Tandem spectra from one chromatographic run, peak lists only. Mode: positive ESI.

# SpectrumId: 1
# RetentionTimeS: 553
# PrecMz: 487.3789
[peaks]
pic 487.3797 / 100
pic 157.1016 / 5
pic 165.0875 / 5
pic 175.1434 / 5
pic 449.2700 / 5
pic 257.0339 / 5
pic 468.3221 / 5
pic 108.0871 / 4
pic 165.1358 / 4
pic 149.0954 / 4
pic 304.2045 / 4
pic 441.1710 / 4
pic 87.0411 / 4
pic 121.0635 / 4
pic 295.1460 / 4
pic 133.1000 / 4
pic 331.1580 / 4
pic 483.3010 / 4
$$$$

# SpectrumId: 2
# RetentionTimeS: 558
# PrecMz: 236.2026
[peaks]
pic 236.2044 / 100
pic 151.1070 / 26
pic 112.0749 / 24
pic 152.1036 / 23
pic 91.0551 / 21
pic 154.1264 / 18
pic 207.0636 / 17
pic 138.0899 / 17
pic 179.1047 / 16
pic 209.2162 / 16
pic 122.0954 / 15
pic 166.1282 / 15
pic 95.0934 / 14
pic 124.1093 / 14
pic 138.1317 / 14
pic 227.1024 / 14
pic 177.8195 / 14
pic 215.0654 / 13
$$$$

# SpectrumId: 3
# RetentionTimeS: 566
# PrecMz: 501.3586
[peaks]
pic 501.3591 / 100
pic 499.3778 / 9
pic 498.3741 / 6
pic 159.1214 / 4
pic 171.1217 / 3
pic 401.1435 / 3
pic 203.0698 / 3
pic 191.1159 / 3
pic 275.2397 / 3
pic 341.1349 / 3
pic 303.0876 / 3
pic 266.9889 / 3
pic 221.1526 / 3
pic 217.1282 / 3
pic 225.2517 / 3
pic 402.1454 / 3
pic 177.1650 / 3
pic 388.2432 / 3
$$$$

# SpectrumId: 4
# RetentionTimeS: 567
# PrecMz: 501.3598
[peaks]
pic 501.3607 / 100
pic 499.3758 / 27
pic 350.0839 / 9
pic 333.0784 / 8
pic 177.1620 / 8
pic 470.3831 / 8
pic 287.0331 / 8
pic 309.1793 / 7
pic 165.0914 / 7
pic 207.1779 / 6
pic 215.1790 / 6
pic 254.0428 / 6
pic 321.0838 / 6
pic 205.1543 / 6
pic 204.8384 / 6
pic 347.2495 / 6
pic 299.1485 / 5
pic 345.2499 / 5
$$$$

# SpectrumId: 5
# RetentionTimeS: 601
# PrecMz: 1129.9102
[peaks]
pic 359.2993 / 100
pic 360.3015 / 22
pic 341.2874 / 13
pic 323.2761 / 4
pic 342.2907 / 3
pic 195.1393 / 3
pic 249.1864 / 3
pic 149.1339 / 3
pic 177.1648 / 3
pic 361.3044 / 3
pic 209.1550 / 3
pic 223.1699 / 3
pic 245.2282 / 3
pic 263.2031 / 2
pic 163.1488 / 2
pic 169.1231 / 2
$$$$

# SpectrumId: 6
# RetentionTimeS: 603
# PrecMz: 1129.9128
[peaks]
pic 359.2991 / 100
pic 360.3019 / 23
pic 341.2872 / 13
pic 323.2765 / 5
pic 195.1394 / 4
pic 342.2899 / 4
pic 149.1335 / 4
pic 263.2017 / 4
pic 163.1492 / 3
pic 223.1708 / 3
pic 249.1873 / 3
pic 209.1551 / 3
pic 169.1230 / 3
pic 361.3040 / 3
pic 177.1654 / 3
pic 135.1177 / 2
pic 245.2281 / 2
pic 205.1965 / 2
$$$$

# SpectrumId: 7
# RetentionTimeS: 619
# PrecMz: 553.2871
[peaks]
pic 553.2866 / 100
pic 551.3647 / 37
pic 525.2971 / 37
pic 173.1352 / 22
pic 453.2767 / 18
pic 509.2554 / 17
pic 473.3495 / 17
pic 510.2574 / 16
pic 499.3716 / 15
pic 535.2804 / 15
pic 515.3048 / 15
pic 465.2389 / 15
pic 99.0432 / 14
pic 155.0804 / 14
pic 327.2188 / 14
pic 149.1287 / 14
pic 144.0935 / 13
pic 449.2627 / 13
$$$$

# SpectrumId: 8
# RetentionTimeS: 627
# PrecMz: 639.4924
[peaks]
pic 339.2250 / 100
pic 357.2339 / 92
pic 375.2434 / 41
pic 639.4867 / 37
pic 340.2239 / 27
pic 321.2116 / 25
pic 341.2123 / 22
pic 327.2428 / 18
pic 355.2138 / 13
pic 358.2341 / 12
pic 306.2593 / 12
pic 327.1999 / 11
pic 339.2832 / 11
pic 340.2654 / 11
pic 343.2279 / 11
pic 323.2571 / 10
pic 222.1542 / 10
pic 322.2248 / 10
$$$$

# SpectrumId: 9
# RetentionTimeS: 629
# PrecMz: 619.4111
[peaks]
pic 619.4097 / 100
pic 323.2567 / 18
pic 540.0117 / 15
pic 319.2213 / 9
pic 561.4034 / 6
pic 558.0212 / 5
pic 321.2509 / 5
pic 269.9400 / 5
pic 562.4146 / 4
pic 393.9780 / 4
pic 477.9893 / 4
pic 201.1663 / 4
pic 301.1547 / 4
pic 367.2065 / 4
pic 312.1523 / 4
pic 323.1558 / 3
pic 311.1698 / 3
pic 538.2208 / 3
$$$$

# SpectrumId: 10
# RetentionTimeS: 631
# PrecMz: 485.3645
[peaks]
pic 485.3645 / 100
pic 321.2772 / 12
pic 322.2798 / 8
pic 483.3368 / 6
pic 165.0940 / 6
pic 482.3661 / 6
pic 308.8002 / 5
pic 333.2153 / 5
pic 187.0683 / 5
pic 188.0973 / 5
pic 201.1653 / 5
pic 131.9873 / 5
pic 167.0934 / 5
pic 365.1446 / 5
pic 446.3600 / 4
pic 195.1078 / 4
pic 224.1048 / 4
pic 149.0217 / 4
$$$$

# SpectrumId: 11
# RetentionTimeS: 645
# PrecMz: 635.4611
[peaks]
pic 355.2191 / 100
pic 373.2301 / 55
pic 337.2086 / 39
pic 635.4604 / 31
pic 338.2126 / 29
pic 321.2396 / 26
pic 327.2294 / 18
pic 328.2313 / 15
pic 339.2010 / 13
pic 357.2300 / 12
pic 356.2224 / 11
pic 322.2448 / 11
pic 374.2334 / 11
pic 341.2072 / 7
pic 329.2317 / 6
pic 343.2386 / 6
pic 373.3196 / 6
pic 335.2556 / 5
$$$$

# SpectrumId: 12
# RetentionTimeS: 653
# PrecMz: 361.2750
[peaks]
pic 361.2734 / 100
pic 327.8031 / 14
pic 214.0493 / 14
pic 181.0547 / 14
pic 147.0796 / 14
pic 190.1256 / 13
pic 177.9919 / 13
pic 218.0197 / 13
pic 95.0896 / 13
pic 208.0344 / 13
pic 336.2326 / 13
pic 123.1233 / 13
pic 161.0984 / 12
pic 258.0616 / 12
pic 102.9666 / 12
pic 181.1322 / 12
pic 219.1014 / 12
pic 190.1695 / 11
$$$$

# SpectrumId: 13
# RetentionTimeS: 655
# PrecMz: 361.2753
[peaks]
pic 361.2761 / 100
pic 98.9726 / 15
pic 359.2584 / 10
pic 356.2206 / 9
pic 131.0846 / 8
pic 133.0743 / 7
pic 168.1294 / 7
pic 321.1220 / 7
pic 346.3160 / 7
pic 195.0468 / 6
pic 198.1322 / 6
pic 305.1470 / 6
pic 136.1299 / 6
pic 205.1602 / 6
pic 126.9709 / 6
pic 264.1321 / 6
pic 279.2714 / 6
pic 279.1618 / 6
$$$$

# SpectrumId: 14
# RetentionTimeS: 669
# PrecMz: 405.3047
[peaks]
pic 151.0764 / 100
pic 191.1091 / 31
pic 152.0785 / 15
pic 123.0824 / 7
pic 177.0903 / 6
pic 387.2911 / 6
pic 153.0792 / 6
pic 205.1236 / 5
pic 176.0869 / 4
pic 89.9867 / 3
pic 111.1236 / 3
pic 386.2904 / 3
pic 189.1259 / 3
pic 175.1150 / 3
pic 191.1422 / 3
pic 135.0828 / 3
pic 116.9799 / 3
pic 173.1010 / 3
$$$$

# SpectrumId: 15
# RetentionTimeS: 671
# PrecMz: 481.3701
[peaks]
pic 481.3695 / 100
pic 347.1881 / 16
pic 479.3227 / 15
pic 165.0909 / 14
pic 341.1794 / 14
pic 461.4237 / 14
pic 451.3614 / 14
pic 273.2189 / 14
pic 167.1047 / 13
pic 310.1080 / 13
pic 312.1978 / 13
pic 140.9234 / 12
pic 326.0672 / 12
pic 397.3119 / 12
pic 189.1594 / 12
pic 174.1437 / 12
pic 251.1222 / 12
pic 279.0488 / 12
$$$$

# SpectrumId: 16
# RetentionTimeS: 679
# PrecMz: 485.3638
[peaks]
pic 485.3640 / 100
pic 321.2777 / 5
pic 212.2645 / 5
pic 326.0959 / 5
pic 483.3733 / 5
pic 196.0864 / 4
pic 306.2382 / 4
pic 167.1142 / 4
pic 133.0995 / 4
pic 212.0936 / 4
pic 336.1839 / 4
pic 141.0013 / 4
pic 250.1749 / 4
pic 359.2244 / 4
pic 275.1905 / 4
pic 339.2304 / 4
pic 192.0656 / 4
pic 248.0760 / 4
$$$$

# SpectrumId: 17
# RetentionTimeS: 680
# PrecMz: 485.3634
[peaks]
pic 485.3624 / 100
pic 483.3884 / 10
pic 321.2809 / 10
pic 421.2850 / 9
pic 333.2088 / 8
pic 167.0894 / 8
pic 147.0577 / 7
pic 175.1470 / 7
pic 465.3734 / 7
pic 231.9627 / 7
pic 169.0402 / 7
pic 376.7478 / 7
pic 212.0644 / 7
pic 262.0264 / 6
pic 431.0677 / 6
pic 246.2008 / 6
pic 125.1340 / 6
pic 131.0902 / 6
$$$$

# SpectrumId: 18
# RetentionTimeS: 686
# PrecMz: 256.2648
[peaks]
pic 256.2640 / 100
pic 115.9685 / 21
pic 123.9761 / 14
pic 126.9731 / 13
pic 129.0737 / 13
pic 135.0767 / 12
pic 153.0229 / 12
pic 193.1056 / 11
pic 206.9149 / 11
pic 195.1162 / 10
pic 172.1194 / 10
pic 121.1028 / 10
pic 197.1372 / 10
pic 169.0081 / 10
pic 174.0992 / 10
pic 231.0919 / 10
pic 231.1493 / 10
pic 98.9859 / 9
$$$$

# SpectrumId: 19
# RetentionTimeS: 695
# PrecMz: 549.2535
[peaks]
pic 549.2526 / 100
pic 521.2595 / 43
pic 522.2611 / 12
pic 493.2578 / 11
pic 433.2060 / 11
pic 448.2309 / 6
pic 447.2192 / 6
pic 422.2471 / 5
pic 531.2583 / 5
pic 461.2015 / 5
pic 449.2314 / 4
pic 476.2328 / 4
pic 475.2173 / 4
pic 191.1765 / 4
pic 434.2073 / 4
pic 281.1675 / 4
pic 524.2753 / 4
pic 449.2604 / 3
$$$$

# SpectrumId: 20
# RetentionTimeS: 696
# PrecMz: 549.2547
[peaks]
pic 549.2561 / 100
pic 521.2563 / 47
pic 522.2595 / 17
pic 493.2630 / 10
pic 421.2444 / 10
pic 461.1967 / 9
pic 433.2034 / 9
pic 449.2294 / 9
pic 476.2214 / 6
pic 475.2243 / 6
pic 523.2654 / 5
pic 521.3553 / 4
pic 495.2815 / 4
pic 494.2585 / 4
pic 422.2520 / 4
pic 434.2072 / 4
pic 531.3198 / 4
pic 531.2410 / 4
$$$$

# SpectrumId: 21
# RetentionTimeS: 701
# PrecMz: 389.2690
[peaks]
pic 389.2676 / 100
pic 143.0953 / 15
pic 387.2278 / 15
pic 315.1227 / 14
pic 328.2886 / 13
pic 151.0742 / 12
pic 112.0619 / 12
pic 361.2989 / 12
pic 146.0373 / 11
pic 159.0134 / 11
pic 180.0208 / 11
pic 147.0793 / 11
pic 226.0936 / 11
pic 137.1264 / 11
pic 167.0328 / 11
pic 159.1162 / 10
pic 130.9979 / 10
pic 132.0602 / 10
$$$$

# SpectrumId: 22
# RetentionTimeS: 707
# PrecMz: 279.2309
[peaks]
pic 149.0231 / 100
pic 156.8925 / 13
pic 150.0266 / 13
pic 100.9553 / 12
pic 194.0815 / 12
pic 200.0247 / 12
pic 209.9651 / 12
pic 142.9883 / 11
pic 184.2269 / 11
pic 214.1478 / 11
pic 208.1062 / 11
pic 220.0669 / 11
pic 185.1102 / 11
pic 192.9133 / 11
pic 161.9874 / 10
pic 151.0838 / 10
pic 217.1192 / 10
pic 252.1146 / 10
$$$$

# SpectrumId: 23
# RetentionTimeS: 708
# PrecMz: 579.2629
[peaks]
pic 535.2733 / 100
pic 536.2748 / 49
pic 537.2796 / 16
pic 463.2419 / 13
pic 517.2494 / 8
pic 524.9016 / 7
pic 188.9949 / 7
pic 193.1300 / 6
pic 538.2716 / 6
pic 435.2622 / 5
pic 520.3075 / 5
pic 383.7983 / 5
pic 433.7581 / 5
pic 347.1097 / 5
pic 337.6536 / 5
pic 397.7432 / 5
pic 235.2100 / 5
pic 281.1074 / 5
$$$$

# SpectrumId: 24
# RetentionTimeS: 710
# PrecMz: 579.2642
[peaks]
pic 535.2716 / 100
pic 537.2827 / 59
pic 536.2776 / 41
pic 538.2928 / 14
pic 507.2907 / 12
pic 489.2744 / 10
pic 179.1205 / 9
pic 535.3634 / 9
pic 501.3800 / 8
pic 441.1587 / 8
pic 535.2125 / 8
pic 110.0864 / 8
pic 201.1255 / 8
pic 233.2115 / 8
pic 343.2028 / 7
pic 469.1443 / 7
pic 387.9100 / 7
pic 521.2374 / 7
$$$$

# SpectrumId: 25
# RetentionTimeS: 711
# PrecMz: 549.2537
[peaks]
pic 549.2544 / 100
pic 534.2742 / 12
pic 490.2427 / 10
pic 547.2165 / 10
pic 162.0809 / 9
pic 409.2006 / 9
pic 521.2656 / 8
pic 181.1015 / 8
pic 239.1190 / 8
pic 214.1272 / 8
pic 425.4480 / 8
pic 159.1211 / 8
pic 244.0934 / 8
pic 362.2892 / 8
pic 367.2663 / 7
pic 423.2819 / 7
pic 147.1226 / 7
pic 203.0865 / 7
$$$$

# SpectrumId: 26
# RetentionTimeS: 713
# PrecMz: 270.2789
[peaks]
pic 270.2787 / 100
pic 163.1111 / 18
pic 145.1024 / 18
pic 159.1202 / 17
pic 119.0916 / 13
pic 91.0605 / 13
pic 258.1961 / 13
pic 102.1068 / 13
pic 189.1661 / 12
pic 115.9621 / 12
pic 102.0877 / 12
pic 178.9394 / 12
pic 201.1309 / 12
pic 107.0892 / 12
pic 215.9023 / 11
pic 118.0937 / 11
pic 161.0980 / 11
pic 151.1081 / 11
$$$$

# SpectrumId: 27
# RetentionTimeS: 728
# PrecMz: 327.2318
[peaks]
pic 327.2334 / 100
pic 149.0965 / 14
pic 159.0935 / 13
pic 192.1231 / 13
pic 177.8562 / 12
pic 233.9131 / 12
pic 56.9468 / 12
pic 265.1532 / 12
pic 226.0098 / 11
pic 239.1037 / 11
pic 243.8833 / 11
pic 149.0601 / 11
pic 245.0340 / 11
pic 234.1702 / 11
pic 284.3024 / 11
pic 95.0854 / 10
pic 124.0887 / 10
pic 192.9780 / 10
$$$$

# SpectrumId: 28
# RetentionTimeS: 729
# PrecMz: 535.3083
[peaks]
pic 535.3095 / 100
pic 535.3035 / 47
pic 163.1548 / 12
pic 328.2461 / 12
pic 334.1488 / 11
pic 273.0736 / 10
pic 268.9766 / 10
pic 308.1605 / 9
pic 222.1861 / 9
pic 392.1808 / 9
pic 203.0298 / 9
pic 137.0937 / 9
pic 299.1445 / 9
pic 332.8166 / 9
pic 257.0771 / 9
pic 131.0888 / 9
pic 137.0634 / 9
pic 385.7906 / 9
$$$$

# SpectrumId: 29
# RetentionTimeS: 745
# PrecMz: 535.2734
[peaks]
pic 535.2738 / 100
pic 507.2868 / 9
pic 395.0828 / 8
pic 284.9727 / 7
pic 377.0637 / 6
pic 413.0951 / 6
pic 298.9570 / 5
pic 509.2842 / 5
pic 312.1646 / 5
pic 314.9950 / 5
pic 216.8552 / 4
pic 476.2522 / 4
pic 508.2692 / 4
pic 240.9017 / 4
pic 294.9951 / 4
pic 135.1154 / 4
pic 223.0132 / 4
pic 254.9225 / 4
$$$$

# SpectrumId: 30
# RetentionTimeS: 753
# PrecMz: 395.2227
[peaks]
pic 174.9929 / 100
pic 189.0047 / 94
pic 173.0087 / 58
pic 170.9947 / 57
pic 199.0249 / 53
pic 158.9930 / 44
pic 167.0324 / 41
pic 185.0124 / 38
pic 313.1662 / 38
pic 131.0005 / 36
pic 156.9799 / 34
pic 181.0540 / 34
pic 177.0098 / 33
pic 143.0016 / 32
pic 191.0033 / 31
pic 141.0022 / 28
pic 199.0014 / 26
pic 112.9932 / 26
$$$$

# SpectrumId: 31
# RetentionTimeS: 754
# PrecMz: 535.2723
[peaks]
pic 535.2727 / 100
pic 533.2625 / 8
pic 507.2778 / 8
pic 435.2595 / 7
pic 506.2286 / 6
pic 447.2219 / 6
pic 280.9825 / 6
pic 508.2799 / 5
pic 509.2856 / 5
pic 282.9473 / 4
pic 463.2819 / 4
pic 461.2227 / 3
pic 450.2411 / 3
pic 464.2738 / 3
pic 521.2518 / 3
pic 448.2199 / 3
pic 533.3458 / 3
pic 413.0851 / 3
$$$$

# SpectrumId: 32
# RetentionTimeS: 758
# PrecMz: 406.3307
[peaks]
pic 360.3279 / 100
pic 406.3340 / 38
pic 321.2118 / 27
pic 242.0490 / 26
pic 264.2667 / 25
pic 361.3278 / 23
pic 221.1765 / 22
pic 241.0529 / 20
pic 235.0511 / 17
pic 327.2442 / 17
pic 168.0023 / 16
pic 340.2219 / 16
pic 136.0829 / 16
pic 173.0849 / 16
pic 176.0130 / 15
pic 220.1666 / 15
pic 251.0739 / 15
pic 306.8076 / 15
$$$$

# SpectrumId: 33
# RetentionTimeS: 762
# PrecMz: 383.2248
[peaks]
pic 383.2278 / 100
pic 125.1004 / 16
pic 277.1548 / 12
pic 190.0073 / 12
pic 142.9873 / 12
pic 105.0359 / 11
pic 335.8878 / 11
pic 91.1174 / 11
pic 159.0534 / 11
pic 207.0316 / 11
pic 338.3452 / 11
pic 133.0051 / 11
pic 295.2277 / 11
pic 339.3365 / 11
pic 275.2293 / 11
pic 315.1985 / 10
pic 142.1243 / 10
pic 322.0871 / 10
$$$$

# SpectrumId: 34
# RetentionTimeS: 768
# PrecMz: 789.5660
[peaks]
pic 789.5684 / 100
pic 787.5540 / 68
pic 395.2509 / 9
pic 184.0724 / 8
pic 398.3017 / 6
pic 397.2736 / 6
pic 771.5642 / 6
pic 415.2867 / 5
pic 289.2503 / 5
pic 133.1128 / 5
pic 258.9747 / 5
pic 358.2740 / 4
pic 670.9645 / 4
pic 310.0648 / 4
pic 447.7411 / 4
pic 787.4445 / 4
pic 151.0908 / 4
pic 356.1891 / 4
$$$$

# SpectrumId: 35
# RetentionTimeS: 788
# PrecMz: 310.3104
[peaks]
pic 310.3098 / 100
pic 175.1173 / 13
pic 173.9749 / 13
pic 287.1777 / 13
pic 202.8717 / 12
pic 176.0787 / 11
pic 147.0257 / 11
pic 149.0160 / 11
pic 247.9149 / 11
pic 109.0957 / 10
pic 128.1112 / 10
pic 108.0413 / 10
pic 269.1681 / 10
pic 151.0099 / 9
pic 166.0841 / 9
pic 198.8842 / 9
pic 139.0107 / 9
pic 165.9729 / 9
$$$$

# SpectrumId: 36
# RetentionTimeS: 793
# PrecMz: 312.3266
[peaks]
pic 312.3260 / 100
pic 310.3246 / 19
pic 310.3125 / 19
pic 116.1079 / 15
pic 256.2655 / 12
pic 110.0630 / 11
pic 101.0588 / 11
pic 185.0608 / 11
pic 149.0305 / 10
pic 102.0965 / 10
pic 254.1411 / 10
pic 255.1530 / 10
pic 121.0668 / 9
pic 174.9831 / 9
pic 272.1505 / 9
pic 256.0778 / 9
pic 301.9452 / 9
pic 105.0682 / 9
$$$$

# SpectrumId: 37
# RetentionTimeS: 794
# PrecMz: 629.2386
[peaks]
pic 331.1003 / 100
pic 343.1090 / 33
pic 332.1090 / 28
pic 344.1063 / 16
pic 245.1185 / 9
pic 345.1106 / 9
pic 223.0632 / 8
pic 626.4552 / 7
pic 300.0691 / 7
pic 103.8837 / 6
pic 322.9214 / 6
pic 169.1118 / 6
pic 232.0585 / 6
pic 285.1836 / 6
pic 627.4648 / 6
pic 452.2647 / 6
pic 114.0715 / 6
pic 306.2642 / 6
$$$$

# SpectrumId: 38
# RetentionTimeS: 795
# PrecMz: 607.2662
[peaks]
pic 309.1201 / 100
pic 321.1235 / 29
pic 277.1343 / 25
pic 310.1224 / 22
pic 604.3823 / 11
pic 278.1349 / 10
pic 215.1750 / 10
pic 460.2177 / 10
pic 307.0977 / 10
pic 279.1387 / 10
pic 297.1380 / 10
pic 295.1449 / 9
pic 322.1291 / 9
pic 548.2791 / 9
pic 605.2284 / 8
pic 308.1134 / 8
pic 480.1333 / 8
pic 547.2684 / 7
$$$$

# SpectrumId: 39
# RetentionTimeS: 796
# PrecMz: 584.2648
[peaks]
pic 299.1389 / 100
pic 300.1408 / 25
pic 286.1335 / 15
pic 271.1409 / 6
pic 297.1237 / 6
pic 287.1329 / 5
pic 584.2654 / 5
pic 285.1200 / 4
pic 301.1572 / 3
pic 288.1421 / 3
pic 319.2209 / 3
pic 213.1067 / 2
pic 211.0897 / 2
pic 198.1086 / 2
pic 569.2412 / 2
pic 525.2571 / 2
pic 270.1142 / 2
pic 268.1276 / 2
$$$$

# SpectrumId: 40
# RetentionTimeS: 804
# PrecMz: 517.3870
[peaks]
pic 517.3941 / 100
pic 515.4340 / 13
pic 438.1353 / 11
pic 231.0150 / 9
pic 183.0007 / 9
pic 316.2340 / 9
pic 215.1750 / 9
pic 357.0556 / 9
pic 203.1004 / 8
pic 343.2161 / 8
pic 363.1857 / 8
pic 387.2041 / 8
pic 264.2792 / 8
pic 174.0066 / 8
pic 269.1095 / 8
pic 312.1363 / 8
pic 179.9961 / 8
pic 439.1302 / 8
$$$$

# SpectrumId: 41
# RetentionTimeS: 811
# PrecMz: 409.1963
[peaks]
pic 409.1983 / 100
pic 242.0495 / 41
pic 311.1182 / 29
pic 407.1653 / 24
pic 293.1104 / 21
pic 297.0874 / 17
pic 393.9447 / 17
pic 203.0643 / 17
pic 253.0488 / 17
pic 111.0515 / 16
pic 227.1817 / 16
pic 112.1182 / 16
pic 269.1874 / 16
pic 347.2303 / 16
pic 147.1147 / 15
pic 297.1148 / 15
pic 346.1570 / 15
pic 257.1378 / 15
$$$$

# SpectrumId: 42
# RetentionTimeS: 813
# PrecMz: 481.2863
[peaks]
pic 481.2852 / 100
pic 291.0884 / 13
pic 461.4243 / 11
pic 449.2306 / 10
pic 124.9445 / 9
pic 160.0749 / 9
pic 446.1015 / 9
pic 271.0008 / 9
pic 360.1838 / 9
pic 339.1627 / 8
pic 467.4262 / 8
pic 262.8596 / 8
pic 300.8306 / 8
pic 363.1248 / 8
pic 461.4974 / 8
pic 159.1031 / 8
pic 101.0688 / 8
pic 172.0115 / 8
$$$$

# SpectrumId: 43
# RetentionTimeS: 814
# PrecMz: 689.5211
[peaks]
pic 689.5165 / 100
pic 409.1896 / 8
pic 649.1680 / 7
pic 687.3673 / 7
pic 250.1861 / 7
pic 295.2202 / 7
pic 325.1722 / 7
pic 137.1051 / 7
pic 327.2725 / 6
pic 133.0873 / 6
pic 180.1081 / 6
pic 433.7609 / 6
pic 664.4710 / 6
pic 395.2799 / 6
pic 380.7540 / 6
pic 483.3662 / 6
pic 576.3857 / 6
pic 135.1245 / 6
$$$$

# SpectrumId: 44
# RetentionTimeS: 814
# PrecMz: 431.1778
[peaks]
pic 431.1773 / 100
pic 184.8893 / 13
pic 213.1649 / 13
pic 179.0040 / 10
pic 295.1108 / 10
pic 211.0141 / 9
pic 429.3568 / 9
pic 231.1420 / 9
pic 384.0151 / 9
pic 274.1052 / 9
pic 339.2066 / 8
pic 360.1800 / 8
pic 135.0390 / 8
pic 180.8959 / 8
pic 248.1592 / 8
pic 415.1515 / 8
pic 159.1206 / 8
pic 224.1572 / 8
$$$$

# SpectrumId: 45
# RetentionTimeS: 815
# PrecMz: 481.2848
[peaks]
pic 481.2840 / 100
pic 461.4322 / 15
pic 179.1568 / 12
pic 479.4339 / 11
pic 131.0768 / 11
pic 479.3372 / 11
pic 447.1763 / 10
pic 184.8876 / 10
pic 175.0276 / 10
pic 302.0830 / 10
pic 188.0252 / 10
pic 225.1466 / 9
pic 292.9630 / 9
pic 294.9861 / 9
pic 151.0024 / 9
pic 389.1971 / 9
pic 418.2607 / 9
pic 146.9484 / 9
$$$$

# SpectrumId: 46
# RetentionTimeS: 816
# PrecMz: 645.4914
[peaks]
pic 645.4916 / 100
pic 643.4363 / 6
pic 165.0929 / 5
pic 458.2783 / 5
pic 346.0460 / 5
pic 319.2595 / 4
pic 329.2348 / 4
pic 341.2043 / 4
pic 586.3538 / 4
pic 452.0698 / 4
pic 300.7750 / 4
pic 318.6666 / 4
pic 318.8760 / 4
pic 280.1803 / 4
pic 235.0169 / 4
pic 264.2563 / 4
pic 462.3469 / 4
pic 539.8874 / 4
$$$$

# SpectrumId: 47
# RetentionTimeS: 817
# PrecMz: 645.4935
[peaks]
pic 645.4930 / 100
pic 125.1311 / 8
pic 350.2147 / 7
pic 321.2316 / 7
pic 488.3736 / 7
pic 643.4313 / 7
pic 366.2293 / 7
pic 157.1034 / 7
pic 542.0465 / 7
pic 103.0768 / 6
pic 128.1598 / 6
pic 425.1347 / 6
pic 124.0771 / 6
pic 461.1722 / 6
pic 159.9716 / 6
pic 530.1357 / 6
pic 323.2355 / 6
pic 427.1083 / 6
$$$$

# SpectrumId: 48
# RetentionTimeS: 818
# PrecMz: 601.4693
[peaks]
pic 601.4684 / 100
pic 463.7727 / 3
pic 373.2031 / 3
pic 227.0926 / 3
pic 228.0611 / 3
pic 599.4083 / 3
pic 190.9179 / 2
pic 407.2737 / 2
pic 439.7769 / 2
pic 513.3341 / 2
pic 223.0993 / 2
pic 396.2059 / 2
pic 577.1888 / 2
pic 395.1729 / 2
pic 412.1703 / 2
pic 425.3286 / 2
pic 431.1781 / 2
pic 571.8763 / 2
$$$$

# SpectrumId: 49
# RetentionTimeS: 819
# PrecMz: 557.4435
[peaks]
pic 557.4422 / 100
pic 555.3748 / 4
pic 284.8137 / 3
pic 249.0403 / 3
pic 177.1092 / 3
pic 283.1202 / 3
pic 393.2046 / 3
pic 538.3337 / 3
pic 260.9040 / 2
pic 310.7898 / 2
pic 367.0335 / 2
pic 287.0570 / 2
pic 189.1067 / 2
pic 201.0793 / 2
pic 318.1179 / 2
pic 336.2920 / 2
pic 532.0430 / 2
pic 371.1770 / 2
$$$$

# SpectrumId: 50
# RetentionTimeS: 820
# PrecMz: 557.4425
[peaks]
pic 557.4414 / 100
pic 331.0493 / 2
pic 149.0941 / 2
pic 462.2804 / 2
pic 251.0679 / 2
pic 454.8357 / 2
pic 240.2669 / 2
pic 308.0209 / 2
pic 507.4204 / 2
pic 526.5330 / 2
pic 162.9298 / 1
pic 244.1151 / 1
pic 338.1211 / 1
pic 365.0829 / 1
pic 555.3082 / 1
pic 270.3050 / 1
pic 164.9200 / 1
pic 409.2018 / 1
$$$$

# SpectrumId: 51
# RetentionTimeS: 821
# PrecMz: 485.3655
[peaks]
pic 485.3589 / 100
pic 483.3401 / 35
pic 236.1345 / 13
pic 200.9506 / 12
pic 296.1711 / 12
pic 115.0782 / 11
pic 344.3006 / 11
pic 168.0387 / 11
pic 241.0100 / 11
pic 195.1378 / 11
pic 137.1379 / 10
pic 101.0751 / 10
pic 183.0442 / 10
pic 455.3785 / 10
pic 318.0863 / 10
pic 327.2303 / 10
pic 378.0641 / 10
pic 483.4781 / 10
$$$$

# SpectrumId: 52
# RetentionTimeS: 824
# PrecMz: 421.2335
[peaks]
pic 321.1467 / 100
pic 157.0158 / 74
pic 146.9839 / 69
pic 187.0258 / 67
pic 173.0148 / 64
pic 170.9919 / 61
pic 310.2184 / 51
pic 198.0936 / 47
pic 56.8911 / 41
pic 153.0122 / 41
pic 155.0066 / 38
pic 141.0643 / 38
pic 193.0134 / 38
pic 197.0859 / 36
pic 374.2182 / 36
pic 108.0579 / 36
pic 165.9320 / 36
pic 167.0451 / 36
$$$$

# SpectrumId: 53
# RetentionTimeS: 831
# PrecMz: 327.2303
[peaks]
pic 327.2322 / 100
pic 165.1155 / 19
pic 245.8819 / 15
pic 325.2219 / 11
pic 261.8983 / 11
pic 243.8756 / 10
pic 233.9044 / 10
pic 135.9716 / 9
pic 194.8738 / 9
pic 251.9249 / 9
pic 159.1133 / 9
pic 267.1658 / 8
pic 124.0846 / 8
pic 225.1167 / 8
pic 325.2141 / 8
pic 126.8941 / 8
pic 284.2877 / 8
pic 155.0699 / 8
$$$$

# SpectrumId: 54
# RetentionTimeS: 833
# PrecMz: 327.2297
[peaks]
pic 327.2289 / 100
pic 165.1093 / 16
pic 284.2974 / 16
pic 256.2557 / 15
pic 222.8573 / 10
pic 245.1713 / 10
pic 104.1147 / 9
pic 255.0829 / 9
pic 257.2559 / 9
pic 220.8687 / 9
pic 228.1115 / 9
pic 262.9364 / 9
pic 116.0393 / 8
pic 228.1806 / 8
pic 233.9071 / 8
pic 124.0882 / 8
pic 153.0833 / 8
pic 132.0687 / 8
$$$$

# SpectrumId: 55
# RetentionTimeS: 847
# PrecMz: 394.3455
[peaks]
pic 394.3488 / 100
pic 134.0955 / 19
pic 323.2590 / 17
pic 379.3160 / 13
pic 297.1092 / 12
pic 158.9624 / 12
pic 158.9919 / 10
pic 324.2664 / 10
pic 257.1537 / 8
pic 143.0018 / 8
pic 228.0375 / 8
pic 174.9948 / 8
pic 230.1152 / 8
pic 160.9913 / 7
pic 192.0532 / 7
pic 237.1364 / 7
pic 283.1794 / 7
pic 208.1418 / 7
$$$$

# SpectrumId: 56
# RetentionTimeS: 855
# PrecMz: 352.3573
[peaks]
pic 352.3576 / 100
pic 284.2855 / 13
pic 313.2084 / 11
pic 121.8774 / 9
pic 141.1138 / 8
pic 301.0686 / 8
pic 161.1304 / 8
pic 182.1222 / 8
pic 206.0826 / 8
pic 174.9907 / 7
pic 315.2027 / 7
pic 181.9428 / 7
pic 230.1488 / 7
pic 239.1737 / 7
pic 218.9146 / 6
pic 116.1080 / 6
pic 123.1138 / 6
pic 337.1997 / 6
$$$$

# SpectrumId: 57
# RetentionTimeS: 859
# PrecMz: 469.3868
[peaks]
pic 469.3868 / 100
pic 401.2956 / 19
pic 409.1882 / 15
pic 411.1658 / 14
pic 132.0507 / 13
pic 467.3602 / 13
pic 199.1481 / 13
pic 467.5643 / 13
pic 300.2107 / 13
pic 404.1505 / 13
pic 340.2035 / 12
pic 357.1838 / 12
pic 175.0307 / 12
pic 263.8209 / 12
pic 280.9435 / 12
pic 191.0276 / 12
pic 219.1650 / 12
pic 337.1673 / 12
$$$$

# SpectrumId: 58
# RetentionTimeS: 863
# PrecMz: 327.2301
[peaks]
pic 327.2279 / 100
pic 217.8837 / 19
pic 215.8955 / 17
pic 266.1920 / 17
pic 230.9090 / 12
pic 220.8687 / 11
pic 282.3071 / 11
pic 307.2769 / 11
pic 308.1975 / 11
pic 96.0469 / 11
pic 158.9648 / 11
pic 235.8989 / 11
pic 243.8845 / 10
pic 325.2102 / 10
pic 212.8861 / 10
pic 324.6916 / 10
pic 117.9587 / 10
pic 131.0495 / 10
$$$$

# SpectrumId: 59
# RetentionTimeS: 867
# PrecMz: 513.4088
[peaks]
pic 513.4144 / 100
pic 133.0852 / 15
pic 444.3111 / 13
pic 408.7871 / 12
pic 443.1387 / 12
pic 158.9689 / 12
pic 206.8969 / 12
pic 457.3183 / 11
pic 447.2237 / 11
pic 455.1620 / 11
pic 456.1841 / 10
pic 116.0481 / 10
pic 229.0587 / 10
pic 304.9581 / 10
pic 252.9862 / 10
pic 188.9126 / 9
pic 473.4108 / 9
pic 511.3971 / 9
$$$$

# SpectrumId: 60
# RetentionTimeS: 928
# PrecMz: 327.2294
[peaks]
pic 327.2310 / 100
pic 233.9035 / 25
pic 325.2062 / 18
pic 235.8940 / 14
pic 261.8919 / 14
pic 213.8757 / 12
pic 176.9813 / 12
pic 230.8635 / 12
pic 119.9883 / 12
pic 184.9817 / 11
pic 220.8733 / 11
pic 152.9993 / 11
pic 192.8718 / 11
pic 286.1603 / 11
pic 115.9662 / 11
pic 254.2448 / 11
pic 126.9629 / 11
pic 212.8885 / 11
$$$$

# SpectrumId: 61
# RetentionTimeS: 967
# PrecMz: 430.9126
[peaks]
pic 158.9622 / 100
pic 226.9511 / 54
pic 122.9522 / 11
pic 429.3254 / 11
pic 227.9554 / 10
pic 255.0501 / 9
pic 428.2330 / 9
pic 346.3627 / 9
pic 111.0259 / 9
pic 195.0141 / 9
pic 265.1801 / 9
pic 153.0237 / 8
pic 194.0327 / 8
pic 420.7303 / 8
pic 159.9760 / 8
pic 295.1297 / 8
pic 300.1364 / 8
pic 395.1316 / 8
$$$$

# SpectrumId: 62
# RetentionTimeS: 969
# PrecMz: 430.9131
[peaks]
pic 158.9636 / 100
pic 226.9501 / 70
pic 90.9725 / 10
pic 137.0995 / 6
pic 184.9786 / 6
pic 297.0930 / 6
pic 148.0026 / 6
pic 182.9001 / 5
pic 428.3192 / 5
pic 371.2317 / 5
pic 292.0065 / 4
pic 221.0065 / 4
pic 429.2391 / 4
pic 429.3186 / 4
pic 167.9883 / 4
pic 91.9763 / 4
pic 160.9570 / 4
pic 162.0188 / 4
$$$$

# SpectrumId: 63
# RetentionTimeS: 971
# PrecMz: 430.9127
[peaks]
pic 158.9630 / 100
pic 226.9492 / 65
pic 268.0603 / 14
pic 90.9765 / 8
pic 415.2213 / 5
pic 428.2283 / 5
pic 297.1647 / 4
pic 169.9778 / 4
pic 336.4022 / 4
pic 171.0315 / 4
pic 158.9291 / 4
pic 90.1175 / 4
pic 168.0036 / 4
pic 429.3850 / 4
pic 349.1965 / 4
pic 429.3137 / 4
pic 143.1295 / 3
pic 184.9001 / 3
$$$$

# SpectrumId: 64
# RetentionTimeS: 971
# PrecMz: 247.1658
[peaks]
pic 124.0864 / 100
pic 148.0856 / 30
pic 165.1122 / 10
pic 125.0886 / 10
pic 107.0603 / 10
pic 189.1152 / 3
pic 206.1356 / 3
pic 149.0888 / 3
pic 165.0008 / 2
$$$$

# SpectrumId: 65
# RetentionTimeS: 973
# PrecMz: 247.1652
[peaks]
pic 124.0861 / 100
pic 148.0862 / 50
pic 165.1129 / 17
pic 107.0593 / 16
pic 125.0888 / 12
pic 149.0911 / 7
pic 189.1112 / 4
pic 166.1184 / 3
pic 190.1105 / 3
pic 206.1375 / 3
$$$$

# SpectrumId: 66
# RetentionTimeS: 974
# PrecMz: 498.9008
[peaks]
pic 158.9628 / 100
pic 226.9498 / 37
pic 197.0069 / 12
pic 90.9822 / 10
pic 297.0352 / 10
pic 321.0690 / 10
pic 184.8909 / 10
pic 297.1003 / 10
pic 200.1047 / 10
pic 270.0647 / 10
pic 226.9968 / 9
pic 269.0627 / 9
pic 280.9254 / 9
pic 231.0383 / 9
pic 325.0849 / 9
pic 177.1055 / 9
pic 298.0261 / 9
pic 167.0703 / 9
$$$$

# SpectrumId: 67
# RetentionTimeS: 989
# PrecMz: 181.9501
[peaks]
pic 97.9694 / 100
pic 141.9603 / 42
pic 100.9338 / 34
pic 113.9642 / 30
pic 118.9408 / 28
pic 108.9610 / 19
pic 115.9793 / 18
pic 159.9692 / 16
pic 137.9601 / 16
pic 140.9566 / 13
pic 138.9564 / 11
pic 142.9619 / 10
pic 101.9356 / 10
pic 128.9717 / 9
pic 146.9554 / 9
pic 126.9672 / 9
pic 135.0377 / 9
pic 172.0866 / 9
$$$$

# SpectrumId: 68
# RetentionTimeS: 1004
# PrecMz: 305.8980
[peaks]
pic 208.8826 / 100
pic 190.8728 / 89
pic 226.8949 / 66
pic 172.8599 / 62
pic 200.8678 / 52
pic 173.8673 / 39
pic 179.8809 / 39
pic 235.8690 / 37
pic 197.8905 / 37
pic 189.8752 / 36
pic 180.8880 / 33
pic 111.8693 / 29
pic 224.9018 / 29
pic 218.8674 / 24
pic 143.8624 / 24
pic 177.8614 / 22
pic 162.8807 / 21
pic 216.8860 / 20
$$$$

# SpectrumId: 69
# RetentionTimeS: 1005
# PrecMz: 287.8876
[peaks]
pic 190.8708 / 100
pic 172.8622 / 74
pic 226.8933 / 54
pic 208.8821 / 50
pic 156.8912 / 33
pic 200.8663 / 28
pic 192.9042 / 27
pic 180.8856 / 27
pic 206.8879 / 27
pic 161.0050 / 24
pic 210.9176 / 20
pic 144.8664 / 19
pic 225.8989 / 18
pic 152.9488 / 17
pic 171.8656 / 17
pic 164.9978 / 17
pic 201.8644 / 17
pic 218.8676 / 16
$$$$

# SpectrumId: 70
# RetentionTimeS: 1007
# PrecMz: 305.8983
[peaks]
pic 226.8943 / 100
pic 208.8808 / 98
pic 190.8701 / 86
pic 253.8820 / 57
pic 172.8612 / 54
pic 200.8707 / 43
pic 197.8939 / 40
pic 173.8684 / 36
pic 220.8747 / 33
pic 143.8564 / 32
pic 217.8537 / 31
pic 235.8679 / 30
pic 191.8801 / 28
pic 195.8715 / 27
pic 177.8603 / 24
pic 264.8685 / 24
pic 144.8598 / 23
pic 199.8731 / 23
$$$$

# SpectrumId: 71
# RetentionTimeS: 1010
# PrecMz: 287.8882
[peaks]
pic 208.8807 / 100
pic 190.8709 / 51
pic 200.8676 / 51
pic 226.8906 / 45
pic 179.0107 / 37
pic 150.9828 / 36
pic 172.8616 / 35
pic 156.8678 / 33
pic 201.8652 / 30
pic 180.8885 / 30
pic 173.8697 / 27
pic 188.8802 / 23
pic 197.8821 / 22
pic 207.8815 / 20
pic 171.8680 / 20
pic 192.9088 / 19
pic 170.8656 / 19
pic 152.9479 / 19
$$$$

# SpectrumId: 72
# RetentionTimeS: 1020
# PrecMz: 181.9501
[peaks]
pic 97.9686 / 100
pic 141.9599 / 30
pic 113.9628 / 28
pic 118.9439 / 25
pic 100.9318 / 14
pic 95.9716 / 14
pic 98.9705 / 13
pic 159.9665 / 11
pic 136.9489 / 11
pic 119.9403 / 11
pic 131.9716 / 10
pic 99.9345 / 10
pic 128.9332 / 9
pic 46.8994 / 8
pic 126.9706 / 8
pic 101.9615 / 8
pic 105.0352 / 8
pic 137.9645 / 7
$$$$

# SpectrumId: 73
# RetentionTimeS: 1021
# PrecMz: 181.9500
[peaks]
pic 97.9692 / 100
pic 113.9623 / 34
pic 118.9388 / 30
pic 159.9676 / 27
pic 131.9739 / 22
pic 141.9566 / 16
pic 100.9349 / 11
pic 140.9597 / 8
pic 141.9906 / 8
pic 112.1094 / 8
pic 133.9296 / 8
pic 98.9414 / 8
pic 144.9763 / 8
pic 96.9663 / 8
pic 111.9642 / 7
pic 166.9775 / 7
pic 142.9563 / 7
pic 96.9349 / 7
$$$$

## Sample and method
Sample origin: Homo sapiens
Acquired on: maXis
Study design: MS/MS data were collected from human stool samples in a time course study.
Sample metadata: material: stool; method: maXis instrument, MS/MS
Project: Human Stool Study from Human Stool
